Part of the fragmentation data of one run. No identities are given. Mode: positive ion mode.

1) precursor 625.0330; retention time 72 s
{"peakList": [[393.972,2.7],[475.996,2.4],[477.991,4.1],[540.007,10.5],[558.017,3.9],[622.029,100.0],[623.033,18.3]]}

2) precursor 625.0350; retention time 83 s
{"peakList": [[393.972,2.2],[475.994,2.2],[477.989,4.4],[540.007,11.8],[558.018,3.4],[622.029,100.0],[623.033,19.4]]}

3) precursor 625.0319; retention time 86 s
{"peakList": [[393.973,3.0],[455.987,2.3],[475.992,2.8],[477.989,5.1],[540.006,12.1],[558.016,4.1],[622.029,100.0],[623.032,20.2]]}

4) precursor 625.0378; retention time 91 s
{"peakList": [[393.971,3.5],[413.977,2.0],[455.989,2.7],[475.994,2.8],[477.990,4.7],[540.007,13.2],[541.011,2.0],[558.016,4.0],[622.029,100.0],[623.032,20.4]]}

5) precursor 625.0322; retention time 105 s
{"peakList": [[393.970,2.4],[455.986,2.0],[475.993,2.4],[477.991,3.7],[540.005,11.1],[558.017,3.7],[622.029,100.0],[623.033,18.2]]}

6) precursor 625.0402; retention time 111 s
{"peakList": [[393.971,2.4],[455.988,2.1],[475.994,2.1],[477.990,3.9],[540.006,10.4],[558.017,3.0],[622.029,100.0],[623.032,18.8]]}

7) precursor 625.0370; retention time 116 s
{"peakList": [[393.970,2.5],[475.995,2.4],[477.990,4.1],[540.006,11.9],[558.017,3.4],[622.029,100.0],[623.031,19.1]]}

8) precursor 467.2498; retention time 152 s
{"peakList": [[130.087,2.9],[191.119,7.8],[252.169,4.9],[296.159,4.0],[318.220,12.9],[362.208,17.6],[363.207,7.2],[379.236,4.7],[380.218,4.7],[381.250,4.3],[423.262,5.3],[424.268,3.9],[425.243,12.4],[467.251,100.0]]}

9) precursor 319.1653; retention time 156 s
{"peakList": [[86.095,6.8],[110.071,5.5],[119.061,23.1],[129.099,4.1],[173.108,4.5],[219.112,100.0],[220.115,9.3],[319.165,98.8]]}

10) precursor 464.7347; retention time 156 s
{"peakList": [[191.119,29.1],[201.122,44.0],[211.107,16.6],[244.166,23.9],[296.160,16.4],[318.221,40.3],[320.189,16.9],[362.210,100.0],[363.215,17.8],[380.224,17.3],[381.247,22.5],[423.254,29.8],[425.237,28.4],[426.247,23.0]]}

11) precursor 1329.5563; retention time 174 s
{"peakList": [[158.084,6.3],[190.107,78.2],[191.113,8.4],[218.065,43.4],[286.092,14.7],[304.099,6.4],[328.102,6.8],[346.113,25.0],[352.160,100.0],[353.161,10.7],[364.125,30.2],[365.126,6.3],[698.242,8.5],[1329.553,27.4]]}

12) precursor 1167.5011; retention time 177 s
{"peakList": [[100.077,14.3],[190.107,100.0],[191.112,9.8],[218.066,58.7],[286.093,16.1],[302.090,10.5],[304.101,23.8],[310.093,15.8],[328.100,17.8],[346.113,47.0],[348.112,8.0],[364.124,30.9],[698.246,8.2],[1167.498,17.6]]}

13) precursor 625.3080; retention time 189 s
{"peakList": [[393.972,3.4],[413.978,2.6],[415.973,2.1],[455.986,3.4],[475.995,2.7],[477.988,5.2],[540.006,13.1],[541.009,2.6],[558.020,4.5],[622.029,100.0],[623.032,27.9]]}

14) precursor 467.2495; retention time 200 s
{"peakList": [[120.079,7.5],[128.068,7.9],[136.075,8.1],[149.108,7.9],[254.152,14.7],[266.149,9.0],[276.208,8.2],[320.196,51.6],[362.211,23.6],[383.229,18.8],[407.230,11.6],[425.240,100.0],[426.241,30.1],[467.247,24.0]]}

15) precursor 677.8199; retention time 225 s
{"peakList": [[136.075,100.0],[137.079,6.9],[175.119,20.8],[185.055,14.9],[203.066,9.8],[230.079,5.8],[231.059,12.2],[251.100,9.7],[288.201,10.3],[317.108,8.7],[394.123,7.1],[401.290,13.1],[532.329,13.4],[645.408,13.5]]}

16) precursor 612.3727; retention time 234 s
{"peakList": [[126.021,7.6],[159.119,8.8],[227.143,8.1],[319.241,9.5],[337.253,35.1],[462.267,100.0],[463.270,39.9],[464.276,10.3],[467.237,10.5],[468.252,8.4],[480.274,28.1],[481.278,9.9],[498.286,11.7],[536.234,11.7]]}

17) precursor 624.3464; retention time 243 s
{"peakList": [[393.971,3.0],[455.988,2.6],[475.994,2.7],[477.989,4.8],[540.007,12.5],[558.017,3.6],[622.029,100.0]]}

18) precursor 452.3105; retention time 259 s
{"peakList": [[81.068,5.3],[110.069,49.7],[145.099,4.3],[156.076,33.7],[173.124,4.3],[197.132,4.4],[237.163,4.2],[406.303,17.5],[407.315,11.3],[408.320,9.5],[452.312,100.0]]}

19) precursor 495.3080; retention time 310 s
{"peakList": [[133.099,1.3],[159.113,1.2],[163.148,1.5],[249.148,1.3],[257.120,1.3],[451.238,2.2],[495.308,100.0]]}

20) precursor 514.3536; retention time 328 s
{"peakList": [[147.114,3.3],[395.226,4.6],[413.234,15.8],[414.239,4.1],[429.234,8.5],[431.246,26.4],[432.251,3.6],[447.242,17.0],[449.261,15.6],[465.255,20.2],[466.244,4.4],[467.267,10.0],[484.344,7.0],[514.354,100.0]]}

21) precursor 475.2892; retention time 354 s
{"peakList": [[417.282,16.5],[418.281,5.5],[475.289,100.0]]}

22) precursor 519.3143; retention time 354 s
{"peakList": [[461.310,16.5],[462.311,4.2],[519.315,100.0]]}

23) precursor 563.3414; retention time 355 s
{"peakList": [[505.335,12.3],[506.340,3.7],[519.277,3.1],[563.341,100.0]]}

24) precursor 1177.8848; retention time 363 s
{"peakList": [[339.272,4.2],[357.277,100.0],[358.283,22.0],[359.287,5.0],[375.291,13.6],[376.290,5.6],[785.595,6.3],[786.591,5.0]]}

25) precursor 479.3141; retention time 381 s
{"peakList": [[405.155,4.5],[479.314,100.0]]}

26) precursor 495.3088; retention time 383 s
{"peakList": [[95.084,2.2],[133.102,2.8],[155.008,2.9],[184.072,22.3],[185.078,2.6],[313.278,5.0],[433.312,2.3],[493.293,10.5],[495.310,100.0]]}

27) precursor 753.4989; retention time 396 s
{"peakList": [[226.956,2.5],[753.498,100.0]]}

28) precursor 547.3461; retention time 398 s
{"peakList": [[489.342,15.0],[490.339,3.0],[501.295,1.8],[547.346,100.0]]}

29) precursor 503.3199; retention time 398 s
{"peakList": [[445.314,11.3],[446.320,6.9],[465.333,4.9],[501.295,5.8],[503.320,100.0]]}

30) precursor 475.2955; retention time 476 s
{"peakList": [[147.118,5.8],[251.047,95.1],[252.047,14.6],[307.111,100.0],[308.111,24.5],[309.112,7.8],[363.172,94.0],[364.174,23.3],[420.241,5.4]]}

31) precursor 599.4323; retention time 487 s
{"peakList": [[319.192,68.6],[320.195,19.0],[337.204,100.0],[338.210,25.7],[355.217,6.1]]}

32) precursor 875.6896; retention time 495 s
{"peakList": [[449.339,100.0],[450.342,28.9],[451.349,6.6],[467.351,51.2],[468.355,18.1],[469.359,4.8]]}

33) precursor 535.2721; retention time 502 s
{"peakList": [[282.275,4.1],[507.275,6.0],[535.268,100.0]]}

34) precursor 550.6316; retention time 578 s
{"peakList": [[82.945,3.7],[242.848,4.2],[281.264,4.9],[282.281,9.5],[296.256,10.0],[298.348,5.1],[550.630,100.0]]}

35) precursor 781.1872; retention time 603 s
{"peakList": [[223.064,3.3],[224.062,3.2],[267.007,3.1],[285.003,2.8],[299.061,6.0],[300.059,3.7],[355.071,8.6],[356.069,5.4],[357.070,11.4],[359.030,4.5],[361.027,4.1],[373.107,4.4],[431.083,4.2],[781.188,100.0]]}

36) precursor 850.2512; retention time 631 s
{"peakList": [[223.063,30.6],[281.051,22.0],[285.008,16.7],[297.082,10.4],[299.062,19.6],[341.020,19.5],[355.069,100.0],[356.070,31.8],[357.067,23.9],[359.028,25.9],[360.029,9.8],[371.101,39.7],[372.102,11.5],[429.089,24.1]]}

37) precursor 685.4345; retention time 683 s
{"peakList": [[559.519,2.0],[685.435,100.0]]}

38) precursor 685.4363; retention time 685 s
{"peakList": [[559.519,1.8],[560.524,0.7],[685.436,100.0]]}

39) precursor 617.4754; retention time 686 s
{"peakList": [[351.967,2.6],[393.972,3.4],[415.967,2.1],[455.984,5.4],[475.992,4.6],[477.986,7.4],[540.006,21.9],[541.001,2.7],[558.018,3.9],[559.517,100.0],[560.522,31.8],[561.522,6.8],[615.573,2.8]]}

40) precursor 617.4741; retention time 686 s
{"peakList": [[125.986,3.6],[331.956,3.7],[393.969,6.5],[413.980,3.6],[455.990,4.7],[457.984,3.7],[475.990,12.8],[477.988,11.5],[540.003,26.2],[558.017,10.0],[559.519,100.0],[560.520,47.3],[561.530,10.5],[615.586,6.4]]}

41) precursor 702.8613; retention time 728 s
{"peakList": [[90.975,5.0],[158.963,20.7],[226.950,100.0],[227.955,4.1],[294.938,5.0],[362.925,19.5],[430.912,8.7]]}

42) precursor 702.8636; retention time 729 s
{"peakList": [[90.975,5.1],[158.963,27.5],[226.950,100.0],[362.926,14.7],[430.913,11.0],[498.896,2.7]]}

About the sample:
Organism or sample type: Mus musculus
Acquired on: maXis
Study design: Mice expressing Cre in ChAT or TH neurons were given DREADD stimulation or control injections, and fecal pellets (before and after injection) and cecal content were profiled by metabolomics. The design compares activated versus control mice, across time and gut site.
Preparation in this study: Extraction with 50% MeOH containing sulfamethazine, resuspended in 50% MeOH; C18 reversed-phase UHPLC, Bruker maXis Impact, positive mode LC-MS/MS.
Genotype: ChAT-Cre
Extract: 50% methanol
Latitude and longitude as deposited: 34.15 N, 118.14 W
Treatment: control (no stimulation)
Time: post-injection day 10
Material: cecal content
Method: C18 UHPLC maXis positive
Dataset: Caltech - Metabolomics Mouse Gut Samples
